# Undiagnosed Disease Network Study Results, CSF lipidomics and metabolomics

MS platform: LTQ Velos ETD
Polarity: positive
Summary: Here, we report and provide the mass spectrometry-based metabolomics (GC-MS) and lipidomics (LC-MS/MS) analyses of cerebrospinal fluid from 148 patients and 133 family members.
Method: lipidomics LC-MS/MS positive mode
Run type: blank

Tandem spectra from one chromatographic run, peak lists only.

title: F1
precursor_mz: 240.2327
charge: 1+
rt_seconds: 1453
86.1062 = 0.19
114.0751 = 0.03
134.1520 = 0.03
136.1440 = 0.05
141.1706 = 0.30
143.1891 = 0.03
154.1848 = 0.15
164.1782 = 0.26
166.1456 = 0.04
180.1884 = 0.53
181.2008 = 1.00
182.2207 = 0.25
194.2482 = 0.09
198.1731 = 0.11
204.1478 = 0.04
213.2580 = 0.04
222.2145 = 0.22
223.1901 = 0.27

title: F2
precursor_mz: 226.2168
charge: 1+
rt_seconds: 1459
86.1006 = 0.76
100.1172 = 1.00
122.0900 = 0.02
123.1100 = 0.20
126.1705 = 0.03
127.1330 = 0.06
128.1698 = 0.02
140.1310 = 0.09
141.1366 = 0.57
150.1604 = 0.20
154.1082 = 0.03
165.1814 = 0.05
166.1157 = 0.90
167.1706 = 0.66
168.1649 = 0.22
180.1912 = 0.03
184.2027 = 0.08
185.0220 = 0.02
208.2400 = 0.23

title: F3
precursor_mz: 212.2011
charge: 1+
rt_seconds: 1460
72.0990 = 0.48
86.1130 = 1.00
100.1034 = 0.66
114.1523 = 0.02
127.1137 = 0.06
140.1208 = 0.04
141.1440 = 0.49
148.1623 = 0.03
152.1302 = 0.38
153.1455 = 0.30
154.1121 = 0.12
155.1870 = 0.09
166.1667 = 0.07
170.1559 = 0.08
180.2189 = 0.03
182.1651 = 0.02
183.2345 = 0.02
194.2079 = 0.16
195.1935 = 0.11

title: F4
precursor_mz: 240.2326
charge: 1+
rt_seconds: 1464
100.1351 = 1.00
137.0817 = 0.03
140.1596 = 0.03
141.1423 = 0.26
143.1162 = 0.03
155.1710 = 0.07
158.1838 = 0.03
164.1903 = 0.20
169.1743 = 0.08
180.2201 = 0.42
181.1900 = 0.86
182.2327 = 0.18
194.1667 = 0.04
195.1313 = 0.04
198.1415 = 0.05
208.1136 = 0.03
222.1430 = 0.23
223.1043 = 0.23

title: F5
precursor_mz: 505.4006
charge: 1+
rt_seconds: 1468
161.1903 = 0.06
253.0410 = 0.09
259.2169 = 0.05
269.1133 = 0.09
345.2088 = 0.08
351.2852 = 0.06
355.1588 = 0.06
375.2455 = 0.14
383.9832 = 0.07
417.4501 = 0.09
420.0453 = 0.13
421.1884 = 0.13
424.0029 = 0.05
431.2796 = 0.08
443.1709 = 0.07
445.1502 = 0.45
446.2417 = 0.14
447.2094 = 0.52
448.1543 = 0.06
451.2199 = 0.07
459.5352 = 0.08
461.2168 = 0.14
469.3208 = 0.07
470.2699 = 0.08
487.3873 = 1.00
488.3351 = 0.35
496.7659 = 0.82
497.4719 = 0.29

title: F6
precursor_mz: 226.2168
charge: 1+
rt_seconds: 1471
72.0893 = 0.07
100.1258 = 1.00
123.1005 = 0.19
127.1153 = 0.03
137.1489 = 0.02
138.1183 = 0.02
141.1339 = 0.42
143.1343 = 0.02
150.1454 = 0.21
155.1183 = 0.05
165.1714 = 0.04
166.0963 = 0.94
167.1955 = 0.73
169.1447 = 0.08
180.1834 = 0.03
184.1797 = 0.09
185.0479 = 0.02
193.1643 = 0.03
208.2315 = 0.23

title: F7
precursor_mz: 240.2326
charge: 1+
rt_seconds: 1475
123.1301 = 0.10
136.1760 = 0.06
140.0908 = 0.09
143.0916 = 0.03
168.1946 = 0.10
169.1515 = 0.06
180.1998 = 0.62
181.1817 = 1.00
183.1993 = 0.07
194.1984 = 0.09
206.9788 = 0.04
208.2596 = 0.04
222.2460 = 0.31
223.2195 = 0.34

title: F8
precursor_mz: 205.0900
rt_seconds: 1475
124.8809 = 0.05
125.0199 = 0.05
131.0865 = 0.07
147.0029 = 0.13
159.1171 = 0.18
163.0752 = 0.08
163.1124 = 0.14
177.0915 = 0.09
187.1127 = 0.12
187.1481 = 0.05
205.0865 = 1.00

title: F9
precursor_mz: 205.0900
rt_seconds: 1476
107.1080 = 0.03
123.0772 = 0.03
145.1076 = 0.15
149.0020 = 1.00
159.0210 = 0.03
161.1048 = 0.08
163.0863 = 0.13
164.0385 = 0.21
177.1595 = 0.31
187.1824 = 0.50
188.2371 = 0.05

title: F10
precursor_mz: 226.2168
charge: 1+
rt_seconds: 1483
86.1044 = 0.88
100.1249 = 1.00
123.1654 = 0.12
127.1205 = 0.03
140.1092 = 0.07
141.0842 = 0.55
150.1796 = 0.19
155.1899 = 0.05
166.0719 = 0.81
167.1687 = 0.75
168.1625 = 0.22
169.0094 = 0.11
180.1753 = 0.04
184.9670 = 0.03
208.1387 = 0.23
209.2575 = 0.09

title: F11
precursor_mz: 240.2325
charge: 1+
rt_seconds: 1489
72.0280 = 0.01
123.1443 = 0.02
128.1383 = 0.01
136.1764 = 0.01
141.1699 = 0.06
142.1626 = 0.02
152.1372 = 0.01
155.1971 = 0.02
164.1881 = 0.06
166.1244 = 0.01
168.1276 = 0.01
179.1324 = 0.01
180.1855 = 0.09
181.2109 = 0.22
196.2245 = 0.01
206.2597 = 0.01
222.2078 = 0.04
223.1940 = 0.06
240.2299 = 1.00

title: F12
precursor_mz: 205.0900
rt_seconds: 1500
119.0843 = 0.06
121.1272 = 0.07
135.1757 = 0.07
145.0329 = 0.11
147.1128 = 0.07
149.0191 = 1.00
162.2049 = 0.02
163.0740 = 0.36
164.0278 = 0.27
169.8896 = 0.05
187.0977 = 0.28
187.9899 = 0.04
188.9769 = 0.05

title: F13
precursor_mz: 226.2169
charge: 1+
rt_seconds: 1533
86.1124 = 0.77
99.0887 = 0.03
100.1059 = 1.00
140.1668 = 0.07
141.1122 = 0.44
143.1449 = 0.02
150.1692 = 0.15
155.1762 = 0.02
166.0702 = 0.95
167.1537 = 0.76
168.2012 = 0.28
184.0824 = 0.12
185.0894 = 0.03
193.1585 = 0.02
208.1089 = 0.14
209.1228 = 0.12

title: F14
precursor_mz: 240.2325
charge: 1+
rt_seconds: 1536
112.0920 = 0.05
124.0791 = 0.07
125.0846 = 0.05
136.0936 = 0.08
138.1725 = 0.08
141.1851 = 0.68
142.1852 = 0.09
164.1411 = 0.40
168.1719 = 0.17
180.0911 = 1.00
183.1736 = 0.12
198.2294 = 0.14
205.2243 = 0.06
222.2456 = 0.39
223.1880 = 0.41

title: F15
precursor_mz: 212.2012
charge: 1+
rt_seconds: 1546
58.0190 = 0.04
86.1067 = 0.69
100.0946 = 0.40
108.0725 = 0.04
123.0903 = 0.09
124.1163 = 0.01
127.1516 = 0.04
141.1872 = 0.34
142.1241 = 0.02
151.1046 = 0.01
152.1610 = 0.20
153.1353 = 0.12
154.1873 = 0.11
166.0835 = 0.02
169.1160 = 0.05
170.1429 = 0.05
193.2038 = 0.02
194.1658 = 0.10
212.1977 = 1.00

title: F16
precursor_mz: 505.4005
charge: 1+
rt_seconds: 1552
253.0605 = 0.13
269.1649 = 0.08
335.2618 = 0.06
356.0111 = 0.13
371.3604 = 0.07
377.2084 = 0.07
387.2627 = 0.11
405.1280 = 0.08
406.4295 = 0.06
417.3475 = 0.13
420.4156 = 0.11
421.1690 = 0.20
423.1819 = 0.10
431.2360 = 0.05
435.5158 = 0.07
444.4843 = 0.05
445.3379 = 0.23
446.3512 = 0.11
447.2075 = 0.22
448.1361 = 0.14
463.4657 = 0.09
469.3932 = 0.06
470.2474 = 0.06
486.8634 = 0.12
487.5098 = 0.52
488.4540 = 0.33
496.3358 = 0.15
497.0843 = 1.00

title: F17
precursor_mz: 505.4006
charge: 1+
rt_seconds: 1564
199.9243 = 0.08
235.2113 = 0.06
253.0781 = 0.11
267.0467 = 0.10
271.1592 = 0.09
278.9571 = 0.06
285.1266 = 0.06
343.2313 = 0.08
355.0149 = 0.10
373.2329 = 0.10
385.2670 = 0.07
387.1255 = 0.12
417.4201 = 0.15
421.1252 = 0.10
423.2471 = 0.11
429.2524 = 0.09
440.9183 = 0.06
442.2900 = 0.07
443.7095 = 0.08
445.2064 = 0.41
446.0385 = 0.09
447.2086 = 0.20
448.3800 = 0.16
463.2884 = 0.10
470.3096 = 0.10
487.3188 = 0.63
488.5204 = 0.35
496.9531 = 1.00

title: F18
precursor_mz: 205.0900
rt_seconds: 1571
143.1632 = 0.03
145.1367 = 0.15
147.1185 = 0.11
148.0201 = 0.04
149.1021 = 1.00
150.1111 = 0.03
159.0591 = 0.06
161.2104 = 0.09
164.0195 = 0.13
178.1130 = 0.03
187.1684 = 0.41
188.1285 = 0.04

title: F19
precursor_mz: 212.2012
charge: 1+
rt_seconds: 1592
58.0493 = 0.07
86.0944 = 1.00
100.1187 = 0.60
108.0835 = 0.05
123.1593 = 0.13
124.0358 = 0.03
127.1678 = 0.06
141.1409 = 0.45
152.1059 = 0.32
153.1620 = 0.22
154.1348 = 0.17
166.1500 = 0.03
169.1798 = 0.07
170.0901 = 0.06
179.1904 = 0.03
194.1564 = 0.17
195.1308 = 0.12

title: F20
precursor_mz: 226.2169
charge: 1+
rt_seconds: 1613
69.0196 = 0.03
72.0906 = 0.09
123.1003 = 0.13
127.1663 = 0.05
128.1621 = 0.02
141.1097 = 0.44
144.1728 = 0.03
150.1721 = 0.20
165.1605 = 0.04
166.1082 = 1.00
167.1562 = 0.83
169.1622 = 0.10
180.1364 = 0.03
184.1347 = 0.10
208.1234 = 0.23

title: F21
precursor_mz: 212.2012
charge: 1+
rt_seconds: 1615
57.9354 = 0.02
85.0219 = 0.04
97.1162 = 0.01
100.1121 = 0.42
108.1392 = 0.02
123.1531 = 0.12
124.1354 = 0.03
126.1015 = 0.05
138.1479 = 0.01
141.1269 = 0.35
151.0811 = 0.02
153.1862 = 0.13
166.0845 = 0.02
175.2083 = 0.01
177.2043 = 0.02
180.1901 = 0.02
194.2354 = 0.11
195.2080 = 0.08
212.1978 = 1.00

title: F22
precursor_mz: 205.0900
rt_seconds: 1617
109.1259 = 0.08
121.1431 = 0.03
135.0975 = 0.10
145.1780 = 0.09
146.0132 = 0.02
149.0428 = 1.00
159.1187 = 0.09
164.0699 = 0.05
177.1823 = 0.24
187.1637 = 0.29
188.1067 = 0.02

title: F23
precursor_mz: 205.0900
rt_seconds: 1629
107.0716 = 0.02
123.1376 = 0.05
133.0723 = 0.04
135.0998 = 0.14
142.9929 = 0.04
145.1329 = 0.08
147.0266 = 0.15
149.0516 = 1.00
159.0814 = 0.02
161.1767 = 0.08
163.1080 = 0.14
164.0393 = 0.26
177.1602 = 0.14
187.1792 = 0.18
188.0787 = 0.06

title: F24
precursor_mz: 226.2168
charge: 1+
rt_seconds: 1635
86.1000 = 0.88
98.1309 = 0.02
100.1051 = 0.95
127.1679 = 0.05
136.1317 = 0.03
140.1858 = 0.08
141.1071 = 0.53
142.1386 = 0.04
143.1222 = 0.02
150.1461 = 0.21
166.0833 = 1.00
167.1376 = 0.71
180.1793 = 0.03
184.1848 = 0.11
198.1581 = 0.03
208.1710 = 0.21
209.2332 = 0.12

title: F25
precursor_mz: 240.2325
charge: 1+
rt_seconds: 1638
72.0132 = 0.03
100.1063 = 1.00
136.1378 = 0.04
141.1393 = 0.28
142.1896 = 0.04
152.1775 = 0.03
154.1746 = 0.15
155.1793 = 0.07
164.1539 = 0.26
179.0666 = 0.03
180.2015 = 0.46
181.1419 = 0.77
183.2029 = 0.06
194.1633 = 0.04
198.2514 = 0.08
222.1006 = 0.16
223.1953 = 0.18

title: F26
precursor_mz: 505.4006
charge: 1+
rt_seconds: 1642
123.1273 = 0.11
239.2995 = 0.09
253.0125 = 0.46
262.2383 = 0.11
267.0939 = 0.15
269.0419 = 0.18
285.1463 = 0.08
299.1132 = 0.15
333.2233 = 0.10
351.2241 = 0.07
362.1717 = 0.09
362.9477 = 0.07
373.2311 = 0.08
411.3992 = 0.17
418.4253 = 0.08
421.2538 = 0.22
445.0938 = 0.49
446.1911 = 0.22
447.1116 = 0.31
461.3779 = 0.13
462.2534 = 0.11
463.2440 = 0.15
464.1179 = 0.15
469.2329 = 0.19
487.3370 = 0.89
488.3055 = 0.48
497.0505 = 1.00
497.7817 = 0.19

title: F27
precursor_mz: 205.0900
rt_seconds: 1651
99.1331 = 0.03
127.0297 = 0.02
135.0790 = 0.03
145.1047 = 0.10
147.1633 = 0.09
149.0930 = 1.00
159.2050 = 0.12
161.1335 = 0.04
164.1590 = 0.16
177.1890 = 0.09
187.1684 = 0.18
188.2246 = 0.07

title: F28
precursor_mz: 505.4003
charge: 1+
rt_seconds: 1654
184.8306 = 0.05
245.2599 = 0.05
253.1739 = 0.19
267.0086 = 0.11
269.1046 = 0.08
291.2394 = 0.05
301.1007 = 0.05
361.3720 = 0.10
373.2247 = 0.07
391.3310 = 0.07
401.0877 = 0.06
411.1720 = 0.11
420.3022 = 0.06
421.1285 = 0.07
428.3400 = 0.06
438.9824 = 0.06
443.4372 = 0.06
444.7892 = 0.09
445.6526 = 0.21
446.7590 = 0.12
447.3662 = 0.05
462.5327 = 0.06
469.2877 = 0.06
477.4698 = 0.05
487.3611 = 0.58
488.3947 = 0.35
496.8358 = 1.00
497.4845 = 0.21

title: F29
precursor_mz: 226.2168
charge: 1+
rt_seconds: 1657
98.1155 = 0.03
100.1251 = 0.76
123.1333 = 0.16
127.1669 = 0.04
141.1137 = 0.53
166.1429 = 1.00
167.1720 = 0.57
168.2028 = 0.31
169.2105 = 0.10
180.1679 = 0.09
184.2306 = 0.13
208.2323 = 0.14

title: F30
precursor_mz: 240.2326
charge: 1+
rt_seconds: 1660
72.0617 = 0.07
100.1083 = 1.00
123.1571 = 0.09
124.1578 = 0.03
125.0186 = 0.02
128.1093 = 0.02
137.0897 = 0.03
140.1188 = 0.04
141.1483 = 0.34
152.1692 = 0.03
154.1263 = 0.19
155.1774 = 0.09
164.1179 = 0.27
168.2083 = 0.06
169.1176 = 0.06
179.1956 = 0.02
180.1312 = 0.46
181.1993 = 0.94
182.1927 = 0.20
183.1768 = 0.09
194.1978 = 0.06
198.2037 = 0.14
222.1835 = 0.17
223.2597 = 0.21

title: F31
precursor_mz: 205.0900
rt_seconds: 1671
105.1162 = 0.08
109.0956 = 0.04
135.0013 = 0.06
142.8167 = 0.04
144.0794 = 0.06
145.0852 = 0.07
147.0408 = 0.10
149.0264 = 1.00
159.1355 = 0.02
163.0490 = 0.13
164.0173 = 0.11
175.9973 = 0.04
177.1799 = 0.15
181.1819 = 0.03
187.1946 = 0.22

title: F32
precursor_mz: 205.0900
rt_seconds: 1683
56.9253 = 0.02
126.1040 = 0.02
145.1814 = 0.09
149.0411 = 1.00
159.1361 = 0.08
163.1111 = 0.14
164.0303 = 0.09
175.2060 = 0.03
177.0217 = 0.08
187.1139 = 0.30
188.1828 = 0.03

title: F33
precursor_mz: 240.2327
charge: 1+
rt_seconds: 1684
100.1178 = 1.00
124.1582 = 0.05
137.1400 = 0.02
141.1330 = 0.33
152.1865 = 0.02
154.1953 = 0.22
155.1629 = 0.08
166.0515 = 0.03
168.1630 = 0.05
169.2085 = 0.08
180.0689 = 0.48
181.1990 = 0.93
182.1958 = 0.16
194.1839 = 0.07
222.2531 = 0.14
223.1780 = 0.15

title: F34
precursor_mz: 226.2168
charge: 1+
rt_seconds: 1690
86.1208 = 0.91
100.1098 = 0.87
123.1246 = 0.22
126.1404 = 0.04
127.0970 = 0.06
141.1151 = 0.58
142.0099 = 0.02
150.1647 = 0.21
166.1044 = 1.00
167.1781 = 0.81
169.1645 = 0.15
184.1858 = 0.16
208.1592 = 0.22
209.2420 = 0.11

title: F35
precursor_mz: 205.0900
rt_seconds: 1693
121.1148 = 0.06
123.0699 = 0.03
147.0387 = 0.06
149.1211 = 1.00
161.1211 = 0.07
163.1004 = 0.27
164.0239 = 0.18
179.9231 = 0.03
187.0903 = 0.38
187.9864 = 0.04

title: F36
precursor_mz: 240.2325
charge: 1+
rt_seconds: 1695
72.0853 = 0.01
100.1165 = 0.24
124.0021 = 0.01
134.0602 = 0.01
136.1510 = 0.01
137.1758 = 0.01
141.1708 = 0.06
143.1460 = 0.01
154.1378 = 0.04
164.2063 = 0.06
168.1976 = 0.02
169.1484 = 0.02
180.1304 = 0.10
181.1260 = 0.20
182.1957 = 0.05
194.2306 = 0.01
198.1934 = 0.01
222.1902 = 0.03
223.1827 = 0.04
240.2348 = 1.00

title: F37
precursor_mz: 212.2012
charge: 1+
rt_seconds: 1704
57.9719 = 0.06
86.1070 = 1.00
100.1207 = 0.51
108.1476 = 0.05
122.1336 = 0.04
124.1102 = 0.02
140.1844 = 0.05
141.0972 = 0.38
152.2000 = 0.34
153.1913 = 0.21
155.1381 = 0.04
169.2116 = 0.02
170.1654 = 0.13
193.2115 = 0.05
194.2283 = 0.09
195.1938 = 0.09

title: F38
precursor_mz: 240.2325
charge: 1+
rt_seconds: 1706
83.0711 = 0.03
86.0938 = 0.15
100.0756 = 1.00
123.1463 = 0.09
136.1332 = 0.07
140.1246 = 0.05
141.1476 = 0.38
142.0725 = 0.07
143.1197 = 0.04
154.1434 = 0.17
155.1036 = 0.10
168.1985 = 0.05
169.2175 = 0.04
179.1100 = 0.03
180.0988 = 0.48
181.1488 = 0.96
182.1390 = 0.15
183.2188 = 0.03
194.2257 = 0.04
198.1705 = 0.11
208.2418 = 0.03
222.1133 = 0.16
223.1907 = 0.14

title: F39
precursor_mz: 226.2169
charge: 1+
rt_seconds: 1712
99.1257 = 0.01
100.0993 = 0.34
123.1576 = 0.06
126.1552 = 0.02
127.1432 = 0.02
128.1630 = 0.01
141.1218 = 0.22
150.1282 = 0.10
152.1956 = 0.01
154.1905 = 0.01
155.1513 = 0.03
166.1104 = 0.43
167.2135 = 0.35
169.0982 = 0.04
180.2302 = 0.02
184.1356 = 0.05
185.1451 = 0.01
208.1622 = 0.06
209.1429 = 0.06
226.2205 = 1.00

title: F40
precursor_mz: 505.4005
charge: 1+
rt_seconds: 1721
221.1010 = 0.04
241.2134 = 0.04
253.1667 = 0.04
307.3810 = 0.03
329.2047 = 0.03
343.1293 = 0.03
355.2463 = 0.03
356.2289 = 0.04
389.1513 = 0.04
392.8258 = 0.03
403.6980 = 0.03
417.3544 = 0.03
420.1201 = 0.03
421.1849 = 0.03
423.2680 = 0.03
431.2196 = 0.03
445.1447 = 0.14
446.0266 = 0.03
447.2743 = 0.18
448.1214 = 0.08
459.4949 = 0.02
468.7491 = 0.03
469.4314 = 0.03
487.3772 = 0.22
488.3451 = 0.21
497.1090 = 0.44
498.0737 = 0.03
505.3948 = 1.00

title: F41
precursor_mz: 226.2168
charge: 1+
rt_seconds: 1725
86.0921 = 0.85
143.1678 = 0.02
150.1390 = 0.18
152.0633 = 0.04
155.1774 = 0.04
166.1027 = 1.00
167.1484 = 0.90
168.1510 = 0.34
169.1798 = 0.12
170.1151 = 0.03
180.1818 = 0.05
208.2509 = 0.20
209.2459 = 0.15

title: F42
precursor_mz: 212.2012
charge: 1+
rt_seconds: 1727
58.0894 = 0.07
100.1383 = 1.00
112.1243 = 0.02
114.1528 = 0.03
123.1294 = 0.20
124.1267 = 0.04
136.1149 = 0.02
141.1322 = 0.80
142.1591 = 0.08
150.1972 = 0.03
152.1357 = 0.57
153.1323 = 0.55
154.1934 = 0.26
155.1850 = 0.10
166.0459 = 0.04
170.1498 = 0.13
194.2502 = 0.23
195.1630 = 0.17

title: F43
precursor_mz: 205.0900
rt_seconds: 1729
145.0886 = 0.05
146.8578 = 0.15
148.9773 = 1.00
163.1496 = 0.08
164.0535 = 0.25
177.1319 = 0.08
187.0889 = 0.15
188.1100 = 0.02
190.1954 = 0.07
202.0170 = 0.03

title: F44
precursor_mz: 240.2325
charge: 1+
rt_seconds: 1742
86.1004 = 0.21
100.0854 = 1.00
123.1559 = 0.07
124.0681 = 0.04
140.1695 = 0.04
141.1411 = 0.28
154.2006 = 0.16
155.2051 = 0.09
164.0996 = 0.37
168.2086 = 0.08
179.0594 = 0.04
180.1456 = 0.63
182.1821 = 0.21
183.2361 = 0.11
194.1165 = 0.07
198.2014 = 0.08
222.1577 = 0.22
223.2747 = 0.25

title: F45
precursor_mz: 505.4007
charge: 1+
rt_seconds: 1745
236.9292 = 0.06
263.1523 = 0.07
329.1765 = 0.06
351.1465 = 0.07
355.3983 = 0.07
387.0508 = 0.07
389.1233 = 0.15
393.1459 = 0.08
400.1350 = 0.06
407.0013 = 0.09
420.0872 = 0.12
421.2787 = 0.34
423.0288 = 0.09
431.7315 = 0.06
438.5084 = 0.07
443.2625 = 0.16
445.1063 = 0.64
446.1832 = 0.18
447.1480 = 0.57
448.1637 = 0.07
449.3952 = 0.09
469.2444 = 0.13
470.2528 = 0.07
475.2909 = 0.07
477.7553 = 0.08
487.3185 = 0.96
488.3283 = 0.32
496.8272 = 1.00

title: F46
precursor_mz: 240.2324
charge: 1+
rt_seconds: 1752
72.0655 = 0.04
100.1193 = 0.79
123.1574 = 0.10
124.1060 = 0.03
136.1042 = 0.05
141.1340 = 0.33
143.1866 = 0.04
152.1378 = 0.02
154.1919 = 0.16
155.2042 = 0.07
164.1919 = 0.24
179.1996 = 0.02
180.1436 = 0.52
181.1703 = 1.00
183.2206 = 0.09
194.2173 = 0.05
198.1945 = 0.11
222.1819 = 0.13

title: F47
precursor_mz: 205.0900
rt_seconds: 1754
71.0810 = 0.04
80.0274 = 0.03
103.0619 = 0.03
118.0352 = 0.05
122.1150 = 0.02
131.1270 = 0.06
134.0965 = 0.05
135.1662 = 0.12
144.1395 = 0.07
147.0200 = 0.17
149.1096 = 1.00
159.0833 = 0.02
161.0804 = 0.15
163.0795 = 0.18
164.0429 = 0.32
177.1774 = 0.20
187.2207 = 0.33
188.0804 = 0.12
190.1721 = 0.03

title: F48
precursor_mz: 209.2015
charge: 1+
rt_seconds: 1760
110.1281 = 0.06
124.1580 = 0.37
138.1677 = 0.09
139.0911 = 0.54
149.0494 = 0.68
152.1716 = 0.76
153.1829 = 0.20
166.1593 = 0.16
167.0327 = 0.41
182.1697 = 1.00
191.1034 = 0.86
192.2348 = 0.45
206.2593 = 0.13

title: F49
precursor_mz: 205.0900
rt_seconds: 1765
103.9327 = 0.08
105.0809 = 0.05
145.1784 = 0.34
147.0478 = 0.14
149.0470 = 1.00
158.1368 = 0.02
159.1841 = 0.14
160.1846 = 0.02
162.2108 = 0.03
164.0336 = 0.19
177.1151 = 0.14
188.1149 = 0.05

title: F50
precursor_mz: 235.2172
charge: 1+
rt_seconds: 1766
111.1104 = 0.05
118.1375 = 0.34
123.1500 = 0.12
136.1703 = 0.05
147.1096 = 0.08
150.0420 = 0.06
175.1052 = 0.74
176.1623 = 0.07
177.2086 = 0.11
179.2151 = 0.15
189.0999 = 0.07
191.0582 = 0.05
193.1134 = 0.13
193.9604 = 0.04
217.2120 = 1.00

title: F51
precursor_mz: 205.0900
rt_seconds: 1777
95.1195 = 0.06
130.1660 = 0.04
133.0301 = 0.02
135.0974 = 0.15
145.1041 = 0.08
147.0367 = 0.12
149.0972 = 1.00
159.0507 = 0.06
161.1695 = 0.08
164.0948 = 0.28
177.1665 = 0.29
188.0375 = 0.07
